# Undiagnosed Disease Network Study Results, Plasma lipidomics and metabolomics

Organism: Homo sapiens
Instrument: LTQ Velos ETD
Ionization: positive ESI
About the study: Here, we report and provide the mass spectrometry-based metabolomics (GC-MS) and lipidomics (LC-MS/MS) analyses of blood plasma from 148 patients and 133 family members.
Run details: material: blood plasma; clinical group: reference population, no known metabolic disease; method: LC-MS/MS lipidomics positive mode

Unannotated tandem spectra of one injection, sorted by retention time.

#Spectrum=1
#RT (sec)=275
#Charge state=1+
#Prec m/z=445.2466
123.1161 -> I=0.06
197.0437 -> I=0.07
239.1833 -> I=0.05
255.0034 -> I=0.06
313.2086 -> I=0.07
315.0643 -> I=0.09
325.2127 -> I=0.06
329.0027 -> I=0.08
357.2278 -> I=0.13
367.1326 -> I=0.08
385.1531 -> I=0.14
387.2747 -> I=0.09
391.2648 -> I=0.06
399.3044 -> I=0.07
401.2448 -> I=0.06
409.3615 -> I=0.21
410.2718 -> I=0.11
413.2435 -> I=0.05
427.3101 -> I=1.00
428.2728 -> I=0.59
429.1309 -> I=0.26
436.8138 -> I=0.26
END

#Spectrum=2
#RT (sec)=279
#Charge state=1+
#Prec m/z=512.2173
382.2939 -> I=0.02
416.1863 -> I=0.02
434.2787 -> I=0.04
452.4089 -> I=0.03
454.2203 -> I=0.03
467.1955 -> I=0.02
477.3658 -> I=0.03
480.2786 -> I=0.02
493.5219 -> I=0.02
494.3675 -> I=0.14
495.2585 -> I=1.00
496.1016 -> I=0.03
503.5610 -> I=0.07
END

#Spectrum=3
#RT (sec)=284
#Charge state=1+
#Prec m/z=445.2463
197.2384 -> I=0.07
215.1725 -> I=0.06
225.1613 -> I=0.06
255.2193 -> I=0.06
311.2903 -> I=0.12
313.2273 -> I=0.08
317.2925 -> I=0.06
327.2532 -> I=0.13
339.2403 -> I=0.09
355.3036 -> I=0.06
385.1593 -> I=0.22
387.2090 -> I=0.18
399.4073 -> I=0.14
401.3182 -> I=0.11
403.2967 -> I=0.07
409.3517 -> I=0.15
410.2019 -> I=0.06
427.2887 -> I=1.00
428.2838 -> I=0.40
429.2086 -> I=0.14
433.8546 -> I=0.07
436.8113 -> I=0.15
END

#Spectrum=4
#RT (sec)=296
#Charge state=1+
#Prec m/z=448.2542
97.0747 -> I=0.13
99.0078 -> I=0.13
109.0473 -> I=0.12
111.0825 -> I=0.10
112.9839 -> I=0.16
115.0941 -> I=0.19
123.0504 -> I=0.15
125.0127 -> I=0.09
141.1576 -> I=0.10
157.0553 -> I=0.13
169.1310 -> I=0.25
204.1604 -> I=0.10
318.1963 -> I=0.31
371.2418 -> I=0.13
388.2099 -> I=0.11
392.1522 -> I=0.10
411.4971 -> I=0.10
412.9875 -> I=0.40
429.3752 -> I=0.34
430.3291 -> I=0.55
431.2220 -> I=1.00
448.2505 -> I=0.64
END

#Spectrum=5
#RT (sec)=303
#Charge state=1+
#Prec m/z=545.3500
255.1779 -> I=0.06
267.0448 -> I=0.05
283.1107 -> I=0.06
341.1964 -> I=0.05
355.0306 -> I=0.10
399.2351 -> I=0.07
413.2582 -> I=0.08
415.1933 -> I=0.21
447.1535 -> I=0.08
457.2307 -> I=0.08
468.2791 -> I=0.08
469.3145 -> I=0.09
471.1535 -> I=0.07
485.1339 -> I=0.18
487.1783 -> I=0.12
499.2691 -> I=0.06
501.1840 -> I=0.07
509.4114 -> I=0.09
510.2500 -> I=0.16
527.2584 -> I=0.65
528.2194 -> I=0.39
545.3442 -> I=1.00
END

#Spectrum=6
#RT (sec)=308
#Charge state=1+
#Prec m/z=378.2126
97.0615 -> I=0.26
99.0189 -> I=0.49
101.0332 -> I=0.27
111.1364 -> I=0.26
113.0891 -> I=0.29
115.0319 -> I=0.33
123.1199 -> I=0.25
139.0720 -> I=0.11
141.1212 -> I=0.25
142.1519 -> I=0.12
157.1289 -> I=0.38
159.0859 -> I=0.08
231.1580 -> I=0.08
248.1140 -> I=0.24
318.2139 -> I=0.13
334.1465 -> I=0.10
342.1647 -> I=0.11
343.2214 -> I=0.18
359.4010 -> I=0.09
360.2143 -> I=0.73
361.1019 -> I=0.74
378.2166 -> I=1.00
END

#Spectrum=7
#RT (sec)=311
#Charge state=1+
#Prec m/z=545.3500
269.2219 -> I=0.07
339.1134 -> I=0.10
341.1732 -> I=0.08
357.2196 -> I=0.08
371.3091 -> I=0.10
399.2398 -> I=0.07
415.1427 -> I=0.26
457.1897 -> I=0.16
468.2669 -> I=0.09
471.2974 -> I=0.11
484.5731 -> I=0.07
485.2672 -> I=0.26
486.4075 -> I=0.08
487.3388 -> I=0.22
501.3231 -> I=0.12
509.0570 -> I=0.10
510.1486 -> I=0.18
513.4133 -> I=0.09
526.7203 -> I=0.18
527.3630 -> I=1.00
528.3301 -> I=0.67
536.6896 -> I=0.21
END

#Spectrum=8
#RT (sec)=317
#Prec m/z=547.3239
123.1095 -> I=0.03
343.2427 -> I=0.04
359.1847 -> I=0.03
361.2565 -> I=0.04
417.2279 -> I=0.16
459.3568 -> I=0.10
470.2993 -> I=0.03
471.3086 -> I=0.03
473.1360 -> I=0.05
487.3252 -> I=0.12
489.2937 -> I=0.10
499.3520 -> I=0.04
503.2841 -> I=0.10
511.3842 -> I=0.06
512.2928 -> I=0.12
528.5794 -> I=0.07
529.4363 -> I=0.52
530.3453 -> I=0.30
538.2778 -> I=0.14
538.9316 -> I=0.07
541.1902 -> I=0.04
547.3303 -> I=1.00
END

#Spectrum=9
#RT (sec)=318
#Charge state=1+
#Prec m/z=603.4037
269.1921 -> I=0.08
287.2560 -> I=0.06
317.0405 -> I=0.04
361.2492 -> I=0.11
473.1824 -> I=0.03
543.3724 -> I=0.03
545.3345 -> I=1.00
568.3909 -> I=0.02
585.2911 -> I=0.14
586.3494 -> I=0.03
END

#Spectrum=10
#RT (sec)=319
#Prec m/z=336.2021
97.0791 -> I=0.13
99.0639 -> I=0.05
101.0725 -> I=0.07
111.1520 -> I=0.05
115.1240 -> I=0.12
123.1423 -> I=0.11
131.0438 -> I=0.06
141.1085 -> I=0.06
165.1461 -> I=0.05
204.2216 -> I=0.06
222.1992 -> I=0.11
248.2918 -> I=0.08
276.0395 -> I=0.18
277.0710 -> I=0.07
278.2152 -> I=0.09
290.3417 -> I=0.08
294.2084 -> I=0.07
300.1156 -> I=0.07
301.2466 -> I=0.12
308.2589 -> I=0.05
318.2634 -> I=1.00
319.2221 -> I=0.40
END

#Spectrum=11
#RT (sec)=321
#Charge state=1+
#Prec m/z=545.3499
267.1110 -> I=0.04
299.1807 -> I=0.03
311.2467 -> I=0.04
321.8977 -> I=0.08
355.2365 -> I=0.04
415.2776 -> I=0.09
443.4293 -> I=0.03
454.8317 -> I=0.03
457.3150 -> I=0.04
466.5199 -> I=0.04
468.4681 -> I=0.03
469.3234 -> I=0.04
478.2601 -> I=0.03
485.2442 -> I=0.13
487.3347 -> I=0.09
501.3819 -> I=0.04
509.2829 -> I=0.04
510.3347 -> I=0.10
527.2478 -> I=0.43
528.2940 -> I=0.28
536.2447 -> I=1.00
536.9390 -> I=0.24
END

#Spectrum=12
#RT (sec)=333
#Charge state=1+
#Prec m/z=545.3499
101.0473 -> I=0.03
116.0848 -> I=0.02
233.7710 -> I=0.02
267.1197 -> I=0.03
272.2588 -> I=0.59
273.2621 -> I=1.00
274.2647 -> I=0.48
298.8522 -> I=0.03
310.1695 -> I=0.03
329.3832 -> I=0.02
365.9463 -> I=0.03
396.0678 -> I=0.03
460.6895 -> I=0.03
474.1448 -> I=0.03
END

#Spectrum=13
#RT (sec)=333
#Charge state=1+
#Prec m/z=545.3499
272.2700 -> I=0.89
273.2630 -> I=1.00
274.2636 -> I=0.17
415.2013 -> I=0.03
485.0776 -> I=0.03
487.3242 -> I=0.03
509.3768 -> I=0.03
510.3558 -> I=0.03
527.2792 -> I=0.18
528.3412 -> I=0.08
END

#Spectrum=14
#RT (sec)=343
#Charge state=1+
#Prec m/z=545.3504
255.2315 -> I=0.08
272.2292 -> I=0.93
273.2731 -> I=1.00
274.2675 -> I=0.25
283.1915 -> I=0.08
341.1287 -> I=0.10
355.1076 -> I=0.09
369.1808 -> I=0.09
372.8709 -> I=0.08
415.1463 -> I=0.22
451.3140 -> I=0.08
457.3677 -> I=0.19
459.3786 -> I=0.10
485.3368 -> I=0.29
487.3985 -> I=0.09
501.1943 -> I=0.14
510.3452 -> I=0.20
513.3762 -> I=0.13
526.3325 -> I=0.10
527.3521 -> I=0.95
528.1920 -> I=0.45
536.2638 -> I=0.12
END

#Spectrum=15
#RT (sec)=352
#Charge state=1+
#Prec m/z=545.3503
255.1987 -> I=0.12
285.1200 -> I=0.11
325.1776 -> I=0.11
328.2057 -> I=0.14
355.2600 -> I=0.12
357.2280 -> I=0.08
383.2925 -> I=0.10
385.3104 -> I=0.08
415.2616 -> I=0.19
457.3125 -> I=0.22
468.2488 -> I=0.12
469.4777 -> I=0.12
481.3846 -> I=0.10
485.3904 -> I=0.28
487.3621 -> I=0.17
501.1849 -> I=0.10
509.3620 -> I=0.15
510.3317 -> I=0.26
526.4579 -> I=0.11
527.4347 -> I=1.00
528.2847 -> I=0.57
536.3453 -> I=0.10
END

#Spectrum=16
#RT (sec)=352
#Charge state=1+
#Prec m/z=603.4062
133.0408 -> I=0.04
175.1208 -> I=0.02
177.0940 -> I=0.05
221.0730 -> I=0.02
233.2717 -> I=0.02
235.1121 -> I=0.02
265.1273 -> I=0.03
277.2133 -> I=0.11
279.1285 -> I=0.03
299.1887 -> I=0.03
303.2876 -> I=0.02
309.2489 -> I=0.04
321.2228 -> I=0.15
491.3256 -> I=0.23
515.4653 -> I=0.09
545.3607 -> I=1.00
559.4370 -> I=0.09
585.4476 -> I=0.05
END

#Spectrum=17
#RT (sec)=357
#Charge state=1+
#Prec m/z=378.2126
97.1276 -> I=0.22
99.1087 -> I=0.33
101.1063 -> I=0.11
109.1383 -> I=0.06
113.1365 -> I=0.18
115.0209 -> I=0.27
123.0677 -> I=0.21
137.1371 -> I=0.08
141.1003 -> I=0.14
157.0326 -> I=0.31
159.1550 -> I=0.06
191.2057 -> I=0.05
231.1268 -> I=0.06
248.1958 -> I=0.17
290.2414 -> I=0.06
293.3105 -> I=0.07
318.1410 -> I=0.11
331.3458 -> I=0.05
342.0786 -> I=0.09
343.2193 -> I=0.19
360.1224 -> I=1.00
361.2367 -> I=0.52
END

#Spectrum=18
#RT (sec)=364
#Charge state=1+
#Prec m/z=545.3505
184.0333 -> I=0.11
185.1935 -> I=0.10
225.1376 -> I=0.07
255.1366 -> I=0.09
283.2644 -> I=0.08
387.0050 -> I=0.09
413.2926 -> I=0.07
415.2534 -> I=0.18
429.3396 -> I=0.09
431.3176 -> I=0.07
447.3832 -> I=0.08
457.4159 -> I=0.16
471.3222 -> I=0.14
485.3569 -> I=0.25
487.3362 -> I=0.14
499.2822 -> I=0.07
501.4503 -> I=0.09
509.3994 -> I=0.11
510.3705 -> I=0.23
526.3912 -> I=0.66
527.4236 -> I=1.00
528.3939 -> I=0.54
END

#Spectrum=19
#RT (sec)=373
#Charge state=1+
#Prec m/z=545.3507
229.1916 -> I=0.06
255.2295 -> I=0.09
311.2166 -> I=0.06
345.2807 -> I=0.07
355.3134 -> I=0.06
413.3616 -> I=0.06
415.1936 -> I=0.11
445.3472 -> I=0.06
453.3882 -> I=0.05
457.3548 -> I=0.09
469.4943 -> I=0.11
471.3559 -> I=0.06
485.2137 -> I=0.23
487.3418 -> I=0.11
499.5522 -> I=0.06
501.1673 -> I=0.08
509.3724 -> I=0.18
510.4375 -> I=0.19
526.5514 -> I=0.14
527.4047 -> I=1.00
528.3815 -> I=0.33
536.5414 -> I=0.05
END

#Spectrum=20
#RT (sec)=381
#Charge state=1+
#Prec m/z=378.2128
94.9780 -> I=0.07
97.0741 -> I=0.19
99.0197 -> I=0.29
101.1310 -> I=0.17
111.0283 -> I=0.13
113.0620 -> I=0.14
115.0342 -> I=0.18
123.0080 -> I=0.15
131.0146 -> I=0.06
141.0887 -> I=0.12
155.0937 -> I=0.07
156.9737 -> I=0.25
248.0737 -> I=0.16
290.2966 -> I=0.07
318.0716 -> I=0.17
341.2672 -> I=0.06
342.2402 -> I=0.10
343.1235 -> I=0.10
359.2961 -> I=0.13
360.2299 -> I=0.67
361.1936 -> I=0.37
378.2072 -> I=1.00
END

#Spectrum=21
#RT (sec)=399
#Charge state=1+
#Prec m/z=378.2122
97.0527 -> I=0.23
99.0558 -> I=0.32
111.1353 -> I=0.14
113.0466 -> I=0.17
115.1253 -> I=0.27
123.1308 -> I=0.11
137.0322 -> I=0.09
139.1209 -> I=0.06
141.1584 -> I=0.21
155.1092 -> I=0.07
157.0213 -> I=0.27
158.9633 -> I=0.06
195.0547 -> I=0.09
248.1270 -> I=0.20
289.2850 -> I=0.07
318.3018 -> I=0.12
320.3591 -> I=0.07
342.3920 -> I=0.15
343.2336 -> I=0.14
359.3758 -> I=0.22
360.3292 -> I=1.00
361.2504 -> I=0.45
END

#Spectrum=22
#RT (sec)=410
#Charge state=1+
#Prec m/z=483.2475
95.0854 -> I=0.01
104.1070 -> I=0.06
105.1102 -> I=0.01
146.9821 -> I=0.32
176.9925 -> I=0.01
184.0737 -> I=0.16
185.0774 -> I=0.03
337.2745 -> I=0.17
359.2563 -> I=0.02
439.2232 -> I=0.04
465.3187 -> I=0.01
483.2492 -> I=1.00
END

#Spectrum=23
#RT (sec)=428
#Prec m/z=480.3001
337.3230 -> I=0.06
338.3201 -> I=0.12
339.3189 -> I=0.20
419.2845 -> I=0.04
420.2849 -> I=0.03
460.3264 -> I=0.05
461.3301 -> I=0.30
462.3105 -> I=1.00
463.2823 -> I=0.05
END

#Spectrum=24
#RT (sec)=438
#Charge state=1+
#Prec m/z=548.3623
184.0623 -> I=0.29
185.0540 -> I=0.09
186.0663 -> I=0.03
528.4513 -> I=0.03
529.4256 -> I=1.00
530.3663 -> I=0.79
END

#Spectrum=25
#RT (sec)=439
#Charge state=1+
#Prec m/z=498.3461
184.0676 -> I=0.97
185.0751 -> I=0.39
186.0792 -> I=0.23
478.4162 -> I=0.05
479.4031 -> I=0.53
480.3840 -> I=1.00
481.3833 -> I=0.05
END

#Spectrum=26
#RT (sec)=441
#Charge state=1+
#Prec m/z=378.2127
83.1124 -> I=0.08
97.0734 -> I=0.35
99.1249 -> I=0.34
101.0611 -> I=0.20
109.1353 -> I=0.16
111.0378 -> I=0.13
115.1377 -> I=0.28
123.0908 -> I=0.19
141.1171 -> I=0.31
142.1399 -> I=0.08
155.1053 -> I=0.12
157.1363 -> I=0.32
195.1470 -> I=0.13
248.1113 -> I=0.23
293.2672 -> I=0.08
318.1718 -> I=0.16
342.2617 -> I=0.11
343.2283 -> I=0.19
350.3109 -> I=0.08
359.4337 -> I=0.20
360.2838 -> I=1.00
361.2292 -> I=0.69
END

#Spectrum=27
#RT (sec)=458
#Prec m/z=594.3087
184.0351 -> I=0.07
431.2555 -> I=0.03
475.2100 -> I=0.09
478.2610 -> I=0.09
520.3056 -> I=0.02
534.2781 -> I=1.00
535.2421 -> I=0.26
575.4654 -> I=0.06
576.4298 -> I=0.09
577.2803 -> I=0.07
586.0278 -> I=0.02
END

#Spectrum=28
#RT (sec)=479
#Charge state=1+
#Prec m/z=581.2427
147.1173 -> I=0.05
239.0475 -> I=0.06
295.1101 -> I=0.03
337.0245 -> I=0.30
393.0873 -> I=0.45
469.1190 -> I=0.19
525.1818 -> I=0.86
526.1850 -> I=0.05
581.2441 -> I=1.00
END

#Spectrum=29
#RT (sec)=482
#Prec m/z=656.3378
596.3753 -> I=0.03
597.4066 -> I=0.03
598.3948 -> I=0.03
600.3060 -> I=0.05
621.3947 -> I=0.03
638.3440 -> I=0.10
639.3748 -> I=1.00
647.8935 -> I=0.02
END

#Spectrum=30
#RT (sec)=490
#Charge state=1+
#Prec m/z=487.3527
346.3504 -> I=0.18
399.3146 -> I=0.02
426.3182 -> I=0.03
427.3000 -> I=0.03
443.3403 -> I=0.04
469.3488 -> I=1.00
470.2325 -> I=0.07
END
